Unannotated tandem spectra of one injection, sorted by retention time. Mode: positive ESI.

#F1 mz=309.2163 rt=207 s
peaks <- data.frame(mz = c(293.2209, 245.1562, 309.2169, 275.2142, 293.1806, 124.0712, 111.1192, 307.1669, 219.1618, 203.0822),
  intensity = c(1000, 987, 719, 686, 666, 614, 575, 516, 503, 497))

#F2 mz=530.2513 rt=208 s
peaks <- data.frame(mz = c(530.2457, 277.1017, 352.1887, 398.1859, 353.1953, 278.1105, 334.1729, 337.1718, 484.2397, 445.1868),
  intensity = c(1000, 900, 659, 308, 182, 178, 146, 105, 102, 99))

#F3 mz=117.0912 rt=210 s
peaks <- data.frame(mz = c(117.0928, 100.0621, 89.0463),
  intensity = c(1000, 126, 113))

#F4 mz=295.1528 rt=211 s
peaks <- data.frame(mz = c(293.2203, 150.0960, 178.1263, 293.1383, 259.1263, 229.1342, 209.1168, 166.0853, 111.0786, 275.0809),
  intensity = c(1000, 482, 482, 357, 322, 268, 250, 246, 243, 243))

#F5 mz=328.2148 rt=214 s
peaks <- data.frame(mz = c(328.2157, 99.0803, 310.2302, 326.2441, 293.2126, 173.1349, 253.1164, 264.1681, 222.1444, 183.0305),
  intensity = c(1000, 440, 440, 433, 386, 321, 300, 300, 296, 278))

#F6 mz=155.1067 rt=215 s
peaks <- data.frame(mz = c(155.1045, 95.0845, 109.0986, 137.0940, 119.0873, 113.0518, 101.0608, 114.0617, 99.0734, 135.0742),
  intensity = c(1000, 652, 509, 422, 249, 221, 103, 93, 90, 73))

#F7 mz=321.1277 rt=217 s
peaks <- data.frame(mz = c(321.1304, 185.0607, 99.0344, 235.0554, 265.1631, 193.0684, 291.0312, 123.0007, 97.1068, 319.1583),
  intensity = c(1000, 120, 116, 114, 113, 110, 102, 100, 98, 97))

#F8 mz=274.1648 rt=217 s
peaks <- data.frame(mz = c(274.1664, 272.2120, 255.2148, 196.1356, 238.1597, 272.0099, 93.0377, 219.1848, 122.1019, 123.0577),
  intensity = c(1000, 225, 146, 142, 128, 121, 104, 102, 100, 100))

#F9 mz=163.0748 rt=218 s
peaks <- data.frame(mz = c(163.0742, 105.0213),
  intensity = c(1000, 460))

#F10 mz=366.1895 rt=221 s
peaks <- data.frame(mz = c(366.1905, 215.0805, 364.1674, 364.2301, 346.1874, 197.0594, 346.2134, 216.0679, 172.1333, 364.1305),
  intensity = c(1000, 833, 387, 230, 169, 165, 163, 140, 132, 115))

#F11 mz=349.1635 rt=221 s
peaks <- data.frame(mz = c(349.1606, 201.0620, 255.1675, 99.0832, 275.2087, 212.1012, 181.0164, 209.0800, 342.1786, 162.0501),
  intensity = c(1000, 356, 264, 250, 197, 192, 183, 176, 171, 169))

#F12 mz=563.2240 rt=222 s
peaks <- data.frame(mz = c(337.1041, 249.1075, 338.1024, 335.1740, 560.3073, 339.1107, 338.0528, 351.1754, 250.0601, 179.1056),
  intensity = c(1000, 223, 149, 66, 65, 56, 52, 50, 37, 36))

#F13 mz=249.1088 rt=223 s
peaks <- data.frame(mz = c(249.1105, 227.0971, 125.0934, 215.1123, 233.1221, 161.0908, 208.1108, 192.1155, 164.1325, 122.0627),
  intensity = c(1000, 67, 61, 46, 42, 41, 38, 34, 32, 30))

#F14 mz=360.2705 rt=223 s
peaks <- data.frame(mz = c(163.0750, 191.1465, 174.1412, 358.2654, 219.1578, 246.1625, 93.0655, 172.1361, 196.1326, 122.0863),
  intensity = c(1000, 696, 647, 462, 413, 413, 399, 380, 353, 323))

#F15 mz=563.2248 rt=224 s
peaks <- data.frame(mz = c(337.0919, 337.1218, 365.1121, 338.1087, 249.1131, 561.3425, 353.1581, 240.1458, 233.1148, 561.4145),
  intensity = c(1000, 673, 633, 450, 422, 418, 359, 335, 287, 283))

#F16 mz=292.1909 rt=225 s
peaks <- data.frame(mz = c(275.1978, 234.1610, 132.0806, 91.0533, 216.1771, 247.0950, 155.1193, 276.0345, 216.0939, 94.0624),
  intensity = c(1000, 756, 591, 583, 543, 528, 504, 496, 488, 480))

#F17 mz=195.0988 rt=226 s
peaks <- data.frame(mz = c(195.0958, 149.0927, 129.0564, 173.0504, 178.1217, 93.0736, 162.9906, 172.9500, 187.0223, 163.0217),
  intensity = c(1000, 160, 124, 116, 114, 101, 84, 84, 84, 82))

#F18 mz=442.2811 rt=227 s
peaks <- data.frame(mz = c(233.0784, 302.1592, 234.0755, 293.1864, 424.2804, 440.3024, 406.2657, 294.2013, 277.2177, 129.0923),
  intensity = c(1000, 183, 169, 127, 127, 107, 104, 98, 96, 94))

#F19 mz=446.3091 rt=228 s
peaks <- data.frame(mz = c(446.3067, 160.0975, 233.0760, 260.1912, 245.1406, 236.0832, 227.1391, 277.1273, 142.0831, 259.1095),
  intensity = c(1000, 978, 290, 164, 163, 134, 122, 115, 113, 113))

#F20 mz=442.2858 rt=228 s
peaks <- data.frame(mz = c(233.0775, 234.0685, 195.1006, 407.1835, 319.1786, 440.2664, 302.1597, 398.3207, 289.2013, 284.1091),
  intensity = c(1000, 136, 121, 113, 109, 104, 97, 91, 88, 87))

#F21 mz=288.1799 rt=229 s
peaks <- data.frame(mz = c(288.1792, 286.2337, 158.1102, 271.1809, 116.0779, 128.1450, 159.0765, 271.2512, 192.1282, 268.2364),
  intensity = c(1000, 148, 66, 66, 58, 56, 43, 43, 40, 38))

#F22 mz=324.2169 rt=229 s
peaks <- data.frame(mz = c(324.2154, 322.1693, 306.2106, 307.1920, 307.2081, 322.2369, 227.1882, 259.1707, 309.0669, 97.0990),
  intensity = c(1000, 359, 282, 254, 248, 231, 222, 222, 219, 205))

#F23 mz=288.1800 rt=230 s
peaks <- data.frame(mz = c(165.1445, 128.1438, 270.2142, 286.2333, 165.0720, 208.1343, 229.1955, 274.1663, 160.1136, 168.1070),
  intensity = c(1000, 967, 804, 723, 528, 512, 504, 504, 488, 488))

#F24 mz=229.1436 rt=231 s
peaks <- data.frame(mz = c(229.1398, 149.0552, 212.1776, 227.2074, 111.0735, 175.1060, 158.1006, 124.1176, 211.0844, 204.9544),
  intensity = c(1000, 351, 247, 215, 198, 181, 177, 163, 160, 156))

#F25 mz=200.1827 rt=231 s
peaks <- data.frame(mz = c(182.1980, 196.2008, 194.1659, 112.1008, 103.1187, 135.1057),
  intensity = c(1000, 692, 664, 580, 505, 421))

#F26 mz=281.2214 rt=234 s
peaks <- data.frame(mz = c(281.2200, 205.0783, 265.2474, 212.0564, 273.1213, 169.0479, 160.9915, 153.1099, 170.1108, 268.1021),
  intensity = c(1000, 560, 395, 298, 284, 280, 275, 266, 266, 266))

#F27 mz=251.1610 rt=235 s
peaks <- data.frame(mz = c(251.1589, 107.0852, 91.0466, 169.0236, 187.1480, 190.1004, 95.0858, 204.1039, 217.1589, 171.0236),
  intensity = c(1000, 99, 93, 93, 88, 75, 74, 69, 69, 61))

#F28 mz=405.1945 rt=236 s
peaks <- data.frame(mz = c(405.1907, 385.2176, 403.2563, 233.0822, 116.1048, 388.2020, 163.0873, 168.1341, 385.2600, 223.0972),
  intensity = c(1000, 583, 445, 428, 420, 396, 392, 331, 323, 302))

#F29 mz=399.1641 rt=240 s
peaks <- data.frame(mz = c(149.0597, 381.3380, 193.0813, 233.0945, 311.1802, 381.2224, 150.0627, 397.3021, 397.1808, 105.0362),
  intensity = c(1000, 615, 562, 539, 465, 454, 435, 431, 423, 381))

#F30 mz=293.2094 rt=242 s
peaks <- data.frame(mz = c(277.2093, 293.2066, 275.1637, 119.0841, 193.1152, 135.0752, 165.1377, 209.0230, 229.9091, 248.1910),
  intensity = c(1000, 717, 676, 655, 593, 517, 517, 483, 448, 448))

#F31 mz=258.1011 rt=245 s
peaks <- data.frame(mz = c(163.0719, 105.0366, 164.0788, 160.9908, 179.0062, 240.1338, 215.0239, 223.1613, 219.0529, 238.0430),
  intensity = c(1000, 700, 586, 469, 371, 323, 306, 300, 296, 257))

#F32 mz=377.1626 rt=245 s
peaks <- data.frame(mz = c(377.1624, 261.1072, 357.1907, 258.1135, 205.1548, 375.1987, 283.0712, 183.1013, 167.0694, 257.1308),
  intensity = c(1000, 902, 764, 732, 675, 675, 650, 642, 585, 569))

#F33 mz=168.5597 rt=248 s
peaks <- data.frame(mz = c(105.0342, 140.0541, 133.0138, 109.0967, 106.0319, 155.0319),
  intensity = c(1000, 197, 186, 178, 164, 130))

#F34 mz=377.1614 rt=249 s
peaks <- data.frame(mz = c(258.0996, 295.0849, 215.0221, 259.1024, 313.0924, 375.2177, 277.0557, 260.0771, 105.0693, 160.9875),
  intensity = c(1000, 551, 270, 156, 133, 125, 122, 109, 100, 100))

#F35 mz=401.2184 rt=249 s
peaks <- data.frame(mz = c(399.3099, 288.2190, 401.2202, 116.1096, 216.1875, 227.1251, 399.2002, 385.2227, 382.3018, 214.1710),
  intensity = c(1000, 936, 781, 589, 574, 532, 479, 453, 419, 400))

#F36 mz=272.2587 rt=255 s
peaks <- data.frame(mz = c(209.1097, 109.0640, 107.0848, 100.1079, 209.1668, 228.1979, 239.1682, 199.0335, 192.0900, 217.0544),
  intensity = c(1000, 655, 619, 593, 584, 513, 496, 469, 442, 425))

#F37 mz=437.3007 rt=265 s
peaks <- data.frame(mz = c(437.2986, 435.2744, 435.2282, 141.0685, 435.1675, 175.1188, 419.2782, 422.2277, 175.0903, 293.2080),
  intensity = c(1000, 119, 96, 59, 47, 42, 39, 37, 37, 37))

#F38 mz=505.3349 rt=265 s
peaks <- data.frame(mz = c(505.3331, 267.1512, 503.3496, 503.2956, 261.1099, 293.2072, 487.3253, 502.3287, 309.2029, 239.1282),
  intensity = c(1000, 198, 108, 103, 79, 77, 76, 73, 70, 68))

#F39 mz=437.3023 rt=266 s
peaks <- data.frame(mz = c(437.2985, 435.2723, 435.2381, 271.1398, 141.0678, 272.1501, 319.1488, 225.1309, 435.1848, 203.1302),
  intensity = c(1000, 289, 190, 162, 152, 136, 92, 84, 82, 73))

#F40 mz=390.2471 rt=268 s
peaks <- data.frame(mz = c(390.2482, 118.0520, 302.1781, 130.0519, 308.2207, 100.0401, 190.1035, 388.2854, 274.1895, 148.0675),
  intensity = c(1000, 625, 186, 168, 118, 109, 96, 89, 85, 82))

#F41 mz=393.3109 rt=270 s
peaks <- data.frame(mz = c(393.3139, 391.2318, 391.1771, 277.1885, 391.3015, 279.2318, 166.1213, 183.0975, 376.2826, 308.2229),
  intensity = c(1000, 455, 411, 316, 303, 288, 265, 246, 240, 196))

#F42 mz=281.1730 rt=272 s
peaks <- data.frame(mz = c(281.1719, 265.1509, 265.2601, 262.1985, 125.1016, 185.1002, 170.0962, 263.2365, 217.0713, 264.2259),
  intensity = c(1000, 125, 103, 100, 95, 95, 89, 89, 85, 84))

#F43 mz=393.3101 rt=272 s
peaks <- data.frame(mz = c(393.3065, 358.2773, 391.2951, 375.2975, 377.2790, 376.2959, 391.2424, 376.2662, 370.1491, 295.2343),
  intensity = c(1000, 355, 355, 333, 327, 293, 213, 204, 189, 176))

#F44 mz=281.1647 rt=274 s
peaks <- data.frame(mz = c(245.1519, 279.2396, 211.0725, 167.0850, 263.1631, 181.0646, 177.0815, 235.1551, 238.2168, 198.0541),
  intensity = c(1000, 737, 671, 657, 657, 650, 577, 577, 525, 511))

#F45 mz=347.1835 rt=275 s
peaks <- data.frame(mz = c(347.1803, 98.0625, 105.0358, 157.0888, 226.1395, 95.0875, 109.0984, 148.0609, 267.1747, 345.2033),
  intensity = c(1000, 96, 92, 89, 65, 64, 64, 62, 59, 55))

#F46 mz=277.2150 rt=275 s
peaks <- data.frame(mz = c(213.1318, 136.1057, 163.1540, 188.1548, 179.0844, 166.0903, 95.0692, 165.0615, 112.0402, 232.1601),
  intensity = c(1000, 854, 843, 843, 809, 775, 753, 753, 741, 741))

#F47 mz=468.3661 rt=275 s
peaks <- data.frame(mz = c(468.3627, 261.1082, 233.0752, 257.0732, 128.1465, 466.2831, 282.2427, 466.3449, 227.1272, 172.1378),
  intensity = c(1000, 221, 164, 145, 102, 96, 79, 72, 44, 44))

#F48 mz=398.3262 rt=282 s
peaks <- data.frame(mz = c(214.2119, 286.2366, 398.3265, 200.2034, 311.2205, 396.2358, 268.2298, 284.2228, 200.1843, 212.1928),
  intensity = c(1000, 929, 686, 347, 321, 308, 296, 229, 184, 181))

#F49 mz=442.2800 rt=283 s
peaks <- data.frame(mz = c(302.1603, 233.0755, 440.3255, 342.1978, 440.2835, 149.0633, 130.0533, 303.1621, 321.1688, 284.1505),
  intensity = c(1000, 792, 494, 441, 388, 333, 267, 243, 237, 218))

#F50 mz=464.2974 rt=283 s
peaks <- data.frame(mz = c(170.0807, 168.0658, 169.0727, 292.1924, 462.3022, 172.1285, 277.1860, 277.2196, 446.3266, 333.2038),
  intensity = c(1000, 388, 300, 215, 175, 167, 134, 131, 130, 110))

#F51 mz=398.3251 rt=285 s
peaks <- data.frame(mz = c(398.3272, 212.1987, 284.2176, 311.2165, 272.2158, 295.2147, 242.2079, 382.3307, 211.1305, 228.2329),
  intensity = c(1000, 312, 177, 176, 153, 122, 116, 116, 112, 96))

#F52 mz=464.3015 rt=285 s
peaks <- data.frame(mz = c(170.0796, 432.2699, 169.0739, 462.3204, 168.0653, 414.2609, 364.2134, 171.0816, 433.2768, 261.1529),
  intensity = c(1000, 712, 629, 307, 305, 278, 245, 194, 153, 149))

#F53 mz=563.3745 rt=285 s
peaks <- data.frame(mz = c(563.3694, 561.3201, 353.1097, 337.1013, 261.0998, 335.1868, 233.0807, 300.2967, 175.0701, 267.1288),
  intensity = c(1000, 207, 109, 76, 75, 73, 62, 60, 57, 55))

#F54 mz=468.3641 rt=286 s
peaks <- data.frame(mz = c(468.3650, 261.1087, 172.1346, 326.2254, 466.2736, 466.3088, 233.0809, 466.3584, 163.1110, 300.2965),
  intensity = c(1000, 167, 143, 116, 84, 81, 73, 73, 65, 50))

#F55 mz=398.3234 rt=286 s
peaks <- data.frame(mz = c(272.2184, 212.1967, 311.2267, 254.2008, 295.2267, 242.2073, 396.2726, 224.1984, 396.3428, 382.3339),
  intensity = c(1000, 547, 399, 349, 291, 278, 251, 219, 216, 210))

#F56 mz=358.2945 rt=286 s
peaks <- data.frame(mz = c(163.0714, 356.2177, 338.2465, 171.1064, 356.3086, 123.0816, 222.1151, 152.1066, 187.0913, 175.1026),
  intensity = c(1000, 744, 487, 404, 374, 361, 335, 322, 291, 287))

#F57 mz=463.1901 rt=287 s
peaks <- data.frame(mz = c(463.1930, 170.0801, 168.0665, 169.0688, 277.2130, 292.1887, 461.3113, 170.0485, 364.2301, 167.0684),
  intensity = c(1000, 640, 268, 176, 148, 138, 138, 108, 80, 77))

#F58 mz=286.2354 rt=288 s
peaks <- data.frame(mz = c(268.2287, 268.1938, 198.1430, 167.1308, 267.1927, 269.2252, 234.1323, 97.0963, 180.1411, 231.1142),
  intensity = c(1000, 694, 429, 418, 393, 378, 251, 240, 236, 236))

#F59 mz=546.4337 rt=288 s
peaks <- data.frame(mz = c(300.2880, 337.1039, 301.2908, 233.0777, 338.1097, 337.0638, 415.2175, 511.2950, 227.1351, 359.1993),
  intensity = c(1000, 856, 240, 169, 130, 109, 81, 79, 72, 70))

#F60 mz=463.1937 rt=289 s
peaks <- data.frame(mz = c(463.1917, 170.0806, 432.2768, 433.2809, 347.1108, 364.2076, 277.2162, 168.0659, 169.0733, 292.1850),
  intensity = c(1000, 295, 267, 122, 92, 68, 62, 57, 41, 37))

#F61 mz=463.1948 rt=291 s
peaks <- data.frame(mz = c(463.1960, 432.2796, 243.0850, 170.0783, 461.2976, 461.3202, 347.1113, 244.0899, 255.1552, 269.1346),
  intensity = c(1000, 117, 116, 80, 65, 65, 60, 52, 51, 44))

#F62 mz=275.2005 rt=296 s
peaks <- data.frame(mz = c(133.0962, 249.2074, 228.1783, 201.1646, 218.1007, 205.0514, 207.1498, 160.1009, 207.1314, 273.2350),
  intensity = c(1000, 927, 898, 884, 841, 811, 811, 797, 768, 725))

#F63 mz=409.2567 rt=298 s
peaks <- data.frame(mz = c(409.2519, 407.3362, 167.1064, 125.0985, 291.1967, 390.3340, 407.2198, 193.0884, 277.2258, 330.2006),
  intensity = c(1000, 103, 89, 51, 49, 48, 47, 44, 39, 38))

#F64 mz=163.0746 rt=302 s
peaks <- data.frame(mz = c(163.0726, 105.0338, 91.0580),
  intensity = c(1000, 260, 60))

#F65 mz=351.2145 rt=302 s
peaks <- data.frame(mz = c(351.2109, 105.0321, 166.1292, 234.1810, 349.2726, 349.1996, 211.1162, 194.7797, 111.0451, 182.1574),
  intensity = c(1000, 147, 125, 123, 123, 111, 100, 98, 87, 87))

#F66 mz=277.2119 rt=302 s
peaks <- data.frame(mz = c(277.2160, 163.1096, 93.0682, 261.2119, 109.0684, 139.0702, 233.2156, 121.1053, 255.0743, 109.0949),
  intensity = c(1000, 232, 137, 136, 117, 117, 99, 98, 97, 96))

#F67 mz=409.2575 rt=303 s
peaks <- data.frame(mz = c(409.2574, 407.2494, 407.3209, 407.2183, 389.2767, 193.1206, 236.1213, 407.2877, 148.0526, 100.1128),
  intensity = c(1000, 181, 124, 103, 92, 80, 80, 75, 74, 70))

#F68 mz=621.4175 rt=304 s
peaks <- data.frame(mz = c(621.4213, 307.0908, 337.1022, 619.3608, 308.0844, 335.2331, 309.2001, 381.1318, 338.1109, 379.1184),
  intensity = c(1000, 460, 143, 120, 98, 93, 85, 81, 71, 66))

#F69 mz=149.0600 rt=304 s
peaks <- data.frame(mz = c(149.0597, 105.0348),
  intensity = c(1000, 54))

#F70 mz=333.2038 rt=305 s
peaks <- data.frame(mz = c(333.2003, 149.0538, 331.2077, 279.2107, 234.2073, 259.1070, 205.0751, 317.1432, 95.0834, 193.1591),
  intensity = c(1000, 393, 127, 79, 71, 71, 68, 63, 61, 60))

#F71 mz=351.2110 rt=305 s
peaks <- data.frame(mz = c(351.2151, 349.1935, 247.1829, 343.2846, 275.1153, 311.1537, 151.0988, 113.0609, 168.1414, 316.1887),
  intensity = c(1000, 187, 109, 92, 90, 86, 85, 82, 81, 81))

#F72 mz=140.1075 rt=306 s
peaks <- data.frame(mz = c(140.1054, 122.0989),
  intensity = c(1000, 72))

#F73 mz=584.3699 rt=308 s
peaks <- data.frame(mz = c(584.3689, 337.1047, 452.3078, 406.3049, 337.2381, 453.3129, 582.4357, 407.2913, 267.1470, 337.2108),
  intensity = c(1000, 172, 139, 115, 91, 63, 51, 50, 45, 45))

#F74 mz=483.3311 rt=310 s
peaks <- data.frame(mz = c(189.1132, 277.2088, 295.2217, 169.1354, 293.2003, 125.0959, 294.2029, 464.3304, 296.2339, 107.0883),
  intensity = c(1000, 289, 271, 180, 149, 124, 99, 91, 80, 79))

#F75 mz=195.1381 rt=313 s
peaks <- data.frame(mz = c(195.1343, 149.1330, 149.1166, 160.1235, 166.0496, 159.1180, 159.1042, 167.0713, 135.1131, 91.0513),
  intensity = c(1000, 273, 144, 137, 134, 129, 126, 116, 106, 98))

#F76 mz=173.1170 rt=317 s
peaks <- data.frame(mz = c(173.1140, 155.1095, 109.0965, 110.1066, 107.0859, 155.0892, 126.0950, 155.0485, 109.1183),
  intensity = c(1000, 960, 489, 215, 197, 172, 153, 102, 44))

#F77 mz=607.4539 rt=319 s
peaks <- data.frame(mz = c(295.2250, 277.2180, 279.2315, 195.1381, 296.2314, 297.2380, 335.2141, 295.1725, 607.4607, 605.3826),
  intensity = c(1000, 309, 304, 294, 196, 163, 161, 122, 120, 117))

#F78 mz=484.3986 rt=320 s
peaks <- data.frame(mz = c(184.1313, 277.2180, 202.1243, 166.1206, 482.3790, 482.3386, 95.0849, 293.2123, 464.3387, 186.1392),
  intensity = c(1000, 542, 334, 318, 305, 270, 221, 213, 210, 199))

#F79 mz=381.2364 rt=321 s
peaks <- data.frame(mz = c(98.9857, 265.2502, 266.2596, 379.3323, 195.1405, 192.1425, 278.2234, 247.2284, 208.0968, 111.1222),
  intensity = c(1000, 891, 204, 166, 163, 137, 137, 134, 132, 121))

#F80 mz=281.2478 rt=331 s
peaks <- data.frame(mz = c(263.1983, 279.2351, 97.0938, 263.2263, 95.0882, 151.1024, 121.0990, 263.2534, 105.0377, 238.2185),
  intensity = c(1000, 974, 966, 897, 889, 829, 786, 727, 667, 624))

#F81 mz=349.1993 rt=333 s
peaks <- data.frame(mz = c(163.0737, 347.2144, 179.1624, 148.0619, 145.1056, 249.1453, 151.1149, 201.1214, 171.0996, 263.2079),
  intensity = c(1000, 898, 735, 714, 704, 694, 673, 643, 622, 622))

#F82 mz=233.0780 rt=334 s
peaks <- data.frame(mz = c(233.0800, 217.1944, 95.0880, 191.1846, 127.1133, 203.0569, 216.1253, 146.0447, 191.0701, 147.1117),
  intensity = c(1000, 60, 47, 39, 35, 32, 29, 27, 26, 23))

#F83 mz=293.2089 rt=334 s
peaks <- data.frame(mz = c(293.2072, 277.2150, 275.1894, 276.1997, 179.1462, 149.0639, 159.1214, 177.1232, 196.1719, 277.1769),
  intensity = c(1000, 141, 84, 80, 77, 69, 57, 51, 50, 45))

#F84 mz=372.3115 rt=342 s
peaks <- data.frame(mz = c(372.3095, 352.2618, 149.0572, 293.2214, 333.2000, 353.2627, 314.2422, 278.2126, 85.0316, 279.2330),
  intensity = c(1000, 115, 114, 90, 85, 84, 81, 78, 75, 75))

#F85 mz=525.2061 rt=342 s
peaks <- data.frame(mz = c(525.2043, 261.1070, 305.1046, 157.0867, 253.1422, 295.2237, 194.0919, 523.3948, 409.1210, 523.3325),
  intensity = c(1000, 147, 109, 85, 73, 73, 67, 64, 62, 60))

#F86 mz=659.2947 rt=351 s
peaks <- data.frame(mz = c(345.1794, 346.1826, 337.0999, 289.1299, 211.1272, 358.2552, 295.2314, 365.1352, 189.1137, 289.1020),
  intensity = c(1000, 191, 170, 49, 48, 39, 38, 38, 37, 34))

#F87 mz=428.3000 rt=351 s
peaks <- data.frame(mz = c(148.0604, 410.2858, 426.3207, 426.2814, 412.3004, 311.2170, 149.0635, 408.3121, 426.1472, 137.1297),
  intensity = c(1000, 694, 622, 563, 375, 319, 236, 233, 233, 225))

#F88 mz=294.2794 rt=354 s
peaks <- data.frame(mz = c(277.2144, 294.2763, 183.1409, 279.2323, 275.1996, 189.1154, 111.0847, 156.1364, 93.0609, 107.0424),
  intensity = c(1000, 643, 281, 268, 243, 195, 162, 158, 152, 138))

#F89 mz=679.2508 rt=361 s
peaks <- data.frame(mz = c(337.1029, 365.1353, 338.1047, 366.1381, 335.2159, 363.2141, 317.2103, 367.1396, 337.0196, 339.1188),
  intensity = c(1000, 769, 173, 145, 115, 79, 33, 32, 29, 27))

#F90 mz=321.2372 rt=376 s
peaks <- data.frame(mz = c(321.2361, 303.2234, 263.2378, 281.2457, 319.2300, 280.2327, 211.1359, 109.1034, 179.1378, 193.1186),
  intensity = c(1000, 79, 64, 62, 42, 36, 35, 34, 34, 34))

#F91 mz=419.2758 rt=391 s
peaks <- data.frame(mz = c(419.2725, 163.0773, 239.1528, 165.0733, 417.3596, 164.0791, 133.0879, 293.1382, 151.1020, 401.1813),
  intensity = c(1000, 453, 74, 47, 45, 37, 37, 36, 34, 32))

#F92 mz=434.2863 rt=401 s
peaks <- data.frame(mz = c(434.2818, 177.0477, 170.0314, 273.0840, 253.1315, 174.1272, 207.0682, 221.1345, 432.3055, 84.0838),
  intensity = c(1000, 123, 117, 116, 110, 104, 101, 98, 98, 96))

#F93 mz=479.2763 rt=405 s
peaks <- data.frame(mz = c(479.2718, 219.0006, 465.3751, 349.1330, 293.0782, 137.0011, 465.3211, 423.2188, 191.0104, 423.2043),
  intensity = c(1000, 998, 748, 737, 223, 213, 207, 206, 198, 182))

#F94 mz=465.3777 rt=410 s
peaks <- data.frame(mz = c(283.1733, 465.3711, 177.1123, 89.0599, 133.0852, 399.3125, 284.1799, 315.2715, 173.1187, 265.1486),
  intensity = c(1000, 654, 340, 310, 286, 182, 172, 172, 133, 111))

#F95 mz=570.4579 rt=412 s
peaks <- data.frame(mz = c(570.4572, 553.4219, 133.0887, 177.1095, 554.4264, 371.2183, 89.0610, 163.0739, 127.1504, 555.4518),
  intensity = c(1000, 423, 177, 122, 109, 77, 59, 59, 42, 37))

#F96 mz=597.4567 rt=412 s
peaks <- data.frame(mz = c(595.2433, 597.4487, 177.1089, 133.0883, 311.2474, 327.2030, 416.2537, 415.2495, 221.1423, 271.2607),
  intensity = c(1000, 739, 323, 266, 209, 191, 186, 172, 148, 146))

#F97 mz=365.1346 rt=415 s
peaks <- data.frame(mz = c(365.1331, 93.0734, 170.1161, 244.1081, 350.3474, 163.0804, 248.2005, 240.1971, 348.2984, 249.2129),
  intensity = c(1000, 30, 28, 22, 21, 21, 20, 18, 18, 18))

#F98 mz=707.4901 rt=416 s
peaks <- data.frame(mz = c(707.4900, 365.1353, 366.1277, 705.4842, 355.2797, 705.5587, 277.2179, 366.0932, 369.3125, 354.3030),
  intensity = c(1000, 409, 98, 59, 57, 31, 27, 27, 25, 24))

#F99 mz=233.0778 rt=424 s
peaks <- data.frame(mz = c(233.0780, 205.1143),
  intensity = c(1000, 46))

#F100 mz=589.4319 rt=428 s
peaks <- data.frame(mz = c(589.4297, 277.2143, 295.2227, 256.2593, 278.2175, 571.4382, 337.0980, 587.3537, 587.4315, 241.1982),
  intensity = c(1000, 339, 211, 106, 84, 71, 69, 68, 66, 62))

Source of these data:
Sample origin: Homo sapiens
Acquired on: maXis
Preparation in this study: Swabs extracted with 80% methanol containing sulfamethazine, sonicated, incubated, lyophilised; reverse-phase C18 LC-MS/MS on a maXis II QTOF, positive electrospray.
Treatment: decomposition of donor body outdoors
Method: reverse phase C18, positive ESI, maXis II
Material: skin swab
Clinical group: deceased
Extract: 80% methanol
Title: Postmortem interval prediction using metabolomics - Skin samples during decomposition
